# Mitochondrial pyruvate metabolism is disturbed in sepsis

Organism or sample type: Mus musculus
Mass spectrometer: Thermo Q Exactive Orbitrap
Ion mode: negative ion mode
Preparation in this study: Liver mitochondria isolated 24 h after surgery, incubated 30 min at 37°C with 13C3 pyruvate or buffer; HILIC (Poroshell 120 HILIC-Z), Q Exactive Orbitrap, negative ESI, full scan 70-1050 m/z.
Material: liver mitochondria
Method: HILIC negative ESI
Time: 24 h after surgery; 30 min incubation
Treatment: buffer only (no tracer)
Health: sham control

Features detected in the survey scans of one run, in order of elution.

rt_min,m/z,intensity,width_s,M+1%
8.48,213.926,8.7e5,22,-
8.49,238.968,2.3e6,171,-
8.50,293.931,7.5e5,23,-
8.50,116.972,7.2e5,48,-
8.51,115.921,1.1e7,10,-
8.52,143.991,7.9e5,50,-
8.52,158.939,5.3e5,152,-
8.52,156.998,4.9e5,96,-
8.53,316.977,5.0e6,118,7
8.53,238.869,6.3e5,49,-
8.54,153.056,1.3e6,177,-
8.54,240.967,6.3e5,136,-
8.54,233.994,4.6e5,52,-
8.55,157.012,7.8e5,24,-
8.58,237.949,7.3e5,51,-
8.59,218.980,1.2e6,32,-
8.59,175.962,6.9e5,151,-
8.59,89.926,6.0e5,31,-
8.60,219.978,1.1e6,72,-
8.62,270.941,7.9e5,27,-
8.63,231.098,5.7e6,20,11
8.63,117.929,4.3e6,88,-
8.63,114.934,2.0e6,88,-
8.63,308.097,1.5e6,5,15
8.63,191.947,7.8e5,21,-
8.64,115.921,1.2e7,18,-
8.64,174.113,1.6e6,323,-
8.64,190.949,9.0e5,17,-
8.66,78.959,9.1e6,6,-
8.66,560.140,1.5e6,5,20
8.66,265.118,1.1e6,7,-
8.66,279.565,7.9e5,5,-
8.66,582.122,4.9e5,5,-
8.68,260.974,1.3e6,13,-
8.69,294.912,1.6e6,13,-
8.69,355.930,9.9e5,15,-
8.69,206.967,8.7e5,13,-
8.69,357.101,7.0e5,5,-
8.70,176.936,7.1e6,2,-
8.70,295.910,2.4e6,14,-
8.70,161.913,1.2e6,20,-
8.70,222.998,1.1e6,11,-
8.71,213.908,1.2e7,8,-
8.71,220.082,1.3e6,5,-
8.71,181.947,6.9e5,10,-
8.71,296.907,6.5e5,11,-
8.72,118.927,1.1e6,84,-
8.72,376.134,9.7e5,5,-
8.72,238.980,5.9e5,14,-
8.72,298.175,5.4e5,12,-
8.73,178.972,1.1e7,12,2
8.73,212.910,8.7e6,10,3
8.73,174.947,4.7e6,8,-
8.73,254.958,1.2e6,12,-
8.73,421.064,9.3e5,6,-
8.73,168.920,8.4e5,9,-
8.73,333.865,8.1e5,7,-
8.73,434.863,4.4e5,6,-
8.74,176.936,1.0e7,4,-
8.74,216.928,7.9e6,7,-
8.74,311.883,3.5e6,7,-
8.74,186.884,2.8e6,11,-
8.74,196.894,2.4e6,6,-
8.74,185.886,1.8e6,9,-
8.74,314.904,1.8e6,6,-
8.74,198.917,1.6e6,7,-
8.74,310.886,1.5e6,7,-
8.74,201.016,8.6e5,9,-
8.74,251.863,6.6e5,7,-
8.74,447.816,6.4e5,5,-
8.74,172.985,5.8e5,8,-
8.74,158.925,5.8e5,5,-
8.74,298.930,5.5e5,7,-
8.74,348.841,5.5e5,6,-
8.75,280.167,2.5e6,14,-
8.75,292.922,2.2e6,5,-
8.75,209.066,1.4e6,5,-
8.75,412.880,1.0e6,5,-
8.75,349.838,9.9e5,6,-
8.75,250.865,8.8e5,7,-
8.75,187.882,7.6e5,9,-
8.75,254.912,6.0e5,5,-
8.75,336.885,4.7e5,7,-
8.76,207.050,2.5e6,5,8
8.76,439.084,2.4e6,8,14
8.76,273.928,1.4e6,12,-
8.76,312.881,5.9e5,7,-
8.76,184.985,5.6e5,9,-
8.76,272.930,5.0e5,10,-
8.76,252.861,4.4e5,6,-
8.77,159.965,5.9e5,7,-
8.77,296.161,5.7e5,13,-
8.77,194.905,4.7e5,12,-
8.78,191.019,1.1e6,17,-
8.79,152.996,7.5e6,2,3
8.80,173.056,2.0e6,6,-
8.80,99.009,1.9e6,204,-
8.80,156.991,1.2e6,117,-
8.80,164.957,6.2e5,13,-
8.80,140.917,5.4e5,24,-
